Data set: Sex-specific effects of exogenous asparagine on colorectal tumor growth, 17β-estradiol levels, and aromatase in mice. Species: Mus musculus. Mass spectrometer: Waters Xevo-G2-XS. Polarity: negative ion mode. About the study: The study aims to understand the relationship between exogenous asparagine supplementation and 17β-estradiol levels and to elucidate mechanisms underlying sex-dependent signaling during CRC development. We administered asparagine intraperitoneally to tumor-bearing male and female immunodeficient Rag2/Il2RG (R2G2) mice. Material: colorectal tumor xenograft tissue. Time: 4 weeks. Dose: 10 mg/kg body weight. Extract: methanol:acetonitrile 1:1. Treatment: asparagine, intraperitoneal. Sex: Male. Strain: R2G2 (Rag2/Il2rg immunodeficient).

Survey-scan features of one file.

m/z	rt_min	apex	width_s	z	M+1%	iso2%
611.486	0.53	1.7e4	4	-	-	-
323.184	0.53	1.6e4	2	1	19	-
695.903	0.53	1.5e4	2	-	-	-
649.503	0.53	1.2e4	4	1	42	-
625.504	0.53	1.1e4	4	1	38	-
329.046	0.53	2.4e5	3	1	13	6
293.159	0.53	7.3e4	2	1	16	62
355.137	0.53	6.1e4	2	1	21	9
255.232	0.53	2.6e4	2	-	-	-
219.173	0.53	1.8e4	3	-	-	-
375.049	0.53	1.6e4	3	1	18	9
681.562	0.53	1.4e4	3	-	-	-
219.019	0.53	1.4e4	3	1	13	-
401.142	0.53	1.1e4	3	1	27	-
312.203	0.54	4.9e4	2	-	-	-
336.326	0.54	1.9e4	1	-	-	-
311.295	0.54	1.9e4	2	-	-	-
223.028	0.54	1.4e5	2	1	17	10
211.133	0.54	1.3e5	3	-	-	-
692.617	0.54	9.5e4	3	1	38	-
191.107	0.54	8.6e4	3	1	14	-
694.634	0.54	4.9e4	3	-	-	-
185.111	0.54	4.5e4	2	1	11	5
646.613	0.54	4.3e4	3	1	37	-
690.603	0.54	3.9e4	3	1	41	-
706.633	0.54	3.7e4	2	1	41	-
374.244	0.54	3.5e4	2	1	21	-
221.154	0.54	2.2e4	3	1	15	-
648.626	0.54	2.1e4	3	1	40	21
644.597	0.54	1.9e4	2	-	-	-
708.646	0.54	1.9e4	3	-	-	-
704.616	0.54	1.6e4	2	1	43	-
285.044	0.54	1.4e4	3	-	-	-
158.059	0.54	1.1e4	2	-	-	-
167.143	0.55	5.2e4	2	1	11	-
255.138	0.55	3.9e4	1	-	-	-
538.518	0.55	2.8e4	3	1	31	-
598.537	0.55	2.2e4	3	-	-	-
285.041	0.55	1.3e4	3	1	17	-
247.043	0.55	1.2e4	2	-	-	-
